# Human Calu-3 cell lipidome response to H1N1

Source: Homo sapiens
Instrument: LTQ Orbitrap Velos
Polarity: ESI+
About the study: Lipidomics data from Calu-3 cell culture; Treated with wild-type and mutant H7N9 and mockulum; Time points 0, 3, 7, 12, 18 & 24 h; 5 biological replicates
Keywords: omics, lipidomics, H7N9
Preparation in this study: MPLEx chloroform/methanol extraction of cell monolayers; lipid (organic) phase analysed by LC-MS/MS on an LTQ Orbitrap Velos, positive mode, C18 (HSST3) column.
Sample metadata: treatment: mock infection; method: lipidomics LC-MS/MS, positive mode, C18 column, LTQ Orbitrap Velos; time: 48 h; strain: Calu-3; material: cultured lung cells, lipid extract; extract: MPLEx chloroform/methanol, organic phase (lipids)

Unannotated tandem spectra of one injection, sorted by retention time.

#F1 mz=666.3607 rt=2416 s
m/z (Th):
621.3516,649.3952,622.3384,581.3590,630.7920,648.3870,620.1783
int:
100,6,5,3,2,2,2

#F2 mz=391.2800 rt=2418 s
m/z (Th):
279.1307,148.9879,113.0976,261.1100,166.9805,373.2971,363.3011,374.3281
int:
100,79,23,20,19,6,2,2

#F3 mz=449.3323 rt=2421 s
m/z (Th):
393.1986,431.4096,389.2216,193.1383,407.1382,413.2541,430.7836,109.0752,433.0923,339.2977,309.1145,151.1711,282.3363,387.1267
int:
100,59,12,10,10,10,9,8,8,8,7,7,7,6

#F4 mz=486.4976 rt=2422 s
m/z (Th):
486.4969,394.4355,395.4387,212.2347,91.0532,240.2654
int:
100,11,2,2,2,2

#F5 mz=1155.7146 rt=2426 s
m/z (Th):
1099.4910,1068.5027,1138.1122,1125.4539,1028.4707,1070.7798,1105.8429,1101.4755,1007.3323,856.4969,1097.9053,1137.2957,791.6155,283.2858
int:
100,28,13,13,13,12,11,10,9,9,8,7,7,6

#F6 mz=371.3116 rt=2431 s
m/z (Th):
259.1470,355.0774,329.0186,241.0932,128.9850,146.9976,353.1952,195.0079,354.3221,311.1323,295.0009,111.1387,330.0259,325.3408
int:
100,62,39,31,23,19,14,8,4,4,4,3,2,2

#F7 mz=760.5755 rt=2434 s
m/z (Th):
183.9953,522.5088,742.4926,619.6095,743.5714,505.0961,575.5340,496.4461,431.1705,547.4799,504.3011,606.6500,281.0991,702.4565
int:
100,27,22,10,7,6,5,4,4,3,3,3,3,2

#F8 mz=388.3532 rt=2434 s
m/z (Th):
388.3526,122.0949,105.0686
int:
100,74,48

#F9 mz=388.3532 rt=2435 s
m/z (Th):
371.2613,105.0272,370.3693,347.2481,328.1431,371.8858,343.1643,344.4048,123.1318,267.0799,352.0857,302.9829,332.1585,345.0446
int:
100,89,15,8,7,6,6,6,4,4,3,3,3,3

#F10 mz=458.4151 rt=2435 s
m/z (Th):
458.4144,174.1466,325.3060,116.1055,156.1363,98.0953,440.4042
int:
100,88,48,10,5,5,3

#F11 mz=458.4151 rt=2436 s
m/z (Th):
325.3353,174.0738,441.3236,440.3079,326.3467,156.1187,398.1169,400.3103,175.1463,399.3477,373.0458,382.4449,426.3889
int:
100,45,38,18,7,3,3,3,3,3,2,2,2

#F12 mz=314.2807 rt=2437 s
m/z (Th):
297.2503,296.0725,269.2987,256.1461,282.3460,196.1348,258.2730,239.2111,268.1594,187.1044,229.0241,279.1770,206.1022,254.2684
int:
100,74,42,35,29,27,26,25,20,18,15,15,15,15

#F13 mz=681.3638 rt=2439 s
m/z (Th):
663.3932,672.3593,611.0073,621.4852,369.0181,625.5361,673.0623,595.8900,664.4263,623.3680,627.1744,651.3912,453.3697,639.1797
int:
100,59,44,30,29,28,27,24,22,22,21,21,20,20

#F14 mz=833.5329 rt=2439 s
m/z (Th):
184.0709,185.0748,746.4731,500.7983,428.9771,288.8224,173.0734,679.5303,288.6948,733.5155,205.9135,180.8282,794.7846,270.7677
int:
100,13,11,3,3,3,3,3,3,3,3,2,2,2

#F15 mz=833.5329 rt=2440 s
m/z (Th):
815.7493,746.5928,774.4551,816.5558,521.4132,814.9559,355.2121,336.1195,356.2297,184.0517,770.5066,503.3117,589.8507,212.9808
int:
100,88,78,47,42,39,32,26,25,25,25,24,24,20

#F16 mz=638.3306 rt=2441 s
m/z (Th):
582.2380,526.1751,581.2329,394.0870,525.1700,393.0812,337.0208,338.0258,470.1162,184.0703,430.2211,602.3762,384.9399,611.5845
int:
100,33,14,9,8,8,4,4,3,2,2,2,2,2

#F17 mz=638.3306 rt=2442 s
m/z (Th):
582.2740,581.3729,621.4213,620.4916,526.3475,602.3311
int:
100,19,19,6,5,2

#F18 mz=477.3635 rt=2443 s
m/z (Th):
460.3307,459.3674,417.3378,419.4426,421.1197,433.0099,313.2419,349.2358,401.3649,315.3022,434.3560,365.2120,278.2097,403.0216
int:
100,76,37,23,23,20,18,18,15,14,13,13,11,10

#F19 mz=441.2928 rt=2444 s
m/z (Th):
315.2056,423.3310,424.1735,269.2074,381.2625,287.2387,367.2253,129.0520,405.4490,395.3443,353.2732,283.2536,404.2923,155.1312
int:
100,98,41,32,30,18,16,14,14,13,11,10,9,8

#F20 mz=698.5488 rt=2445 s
m/z (Th):
264.2652,252.2655,146.9799,518.4859,515.3997,282.2754,493.4187,520.5016,506.4857,272.2542,536.4966,184.0710,639.3920,247.2386
int:
100,18,14,12,9,8,6,5,5,4,4,3,3,2

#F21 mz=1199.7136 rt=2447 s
m/z (Th):
1181.8253,886.7554,885.7594,1064.6187,1099.6141,1100.7125,1065.2303,884.6891,904.6334,463.3288,568.0997,1155.7229,1125.6116,776.8434
int:
100,29,15,6,6,5,5,4,4,4,3,3,3,3

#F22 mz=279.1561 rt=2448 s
m/z (Th):
205.1212,261.1716,149.0013,243.2404,167.1351,262.1485,251.1668,223.1743,203.9339,141.1068,237.2342,207.1179,233.1763,205.9631
int:
100,54,17,9,7,5,4,4,4,4,3,3,2,2

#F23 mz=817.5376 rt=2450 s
m/z (Th):
505.2705,433.2076,799.4552,808.6118,688.3202,507.2138,479.2463,407.3145,184.0833,553.4656,732.6361,747.9170,758.7693,283.0499
int:
100,23,17,8,7,7,6,5,5,5,4,4,4,4

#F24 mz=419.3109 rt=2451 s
m/z (Th):
275.0836,127.0891,293.1296,148.9914,85.0847,401.3382,289.1774,261.1176,141.1801
int:
100,37,29,14,8,4,3,3,2

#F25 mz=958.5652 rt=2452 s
m/z (Th):
940.8439,873.2239,823.7369,255.2168,843.3051,606.0789,939.8173,789.8832,900.6719,860.8137,839.5043,256.2828,593.3117,926.3776
int:
100,73,63,61,55,51,48,45,45,45,44,42,42,37

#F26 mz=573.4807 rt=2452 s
m/z (Th):
95.0844,573.4809,121.0996,135.1150,109.1000,123.1154,93.0687,97.1001,149.1308,107.0840,137.1307,237.2182,263.2335,147.1148
int:
100,99,69,62,60,46,34,34,33,31,29,22,20,17

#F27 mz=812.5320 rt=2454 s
m/z (Th):
208.0253,605.5736,725.5842,714.6371,627.5650,794.6764,795.6786,184.0961,727.6781,756.5608,753.6740,594.3870,768.5803,755.5022
int:
100,92,92,73,67,31,26,24,16,16,16,15,13,11

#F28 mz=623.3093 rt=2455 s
m/z (Th):
623.3076,184.0706,511.1831,185.0746,336.1761,272.2043,510.1801,271.2031,335.1715,567.2459,337.1793,273.2089,434.1491,435.1525
int:
100,38,13,8,7,6,6,5,5,4,4,4,4,4

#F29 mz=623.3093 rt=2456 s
m/z (Th):
567.3558,511.2123,337.1534,566.2507,510.3601,336.1881,339.3739,184.0996,579.2582,434.2198,605.3784,271.1785,593.3635,273.1546
int:
100,37,26,20,15,14,13,12,11,11,10,9,9,8

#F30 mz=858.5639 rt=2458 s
m/z (Th):
184.0525,673.5461,840.7986,771.6053,799.5325,841.6714,773.7965,598.5957,640.4464,606.5616,800.7698,566.4987,651.6886,795.7922
int:
100,95,91,77,55,47,33,22,20,19,17,16,15,14
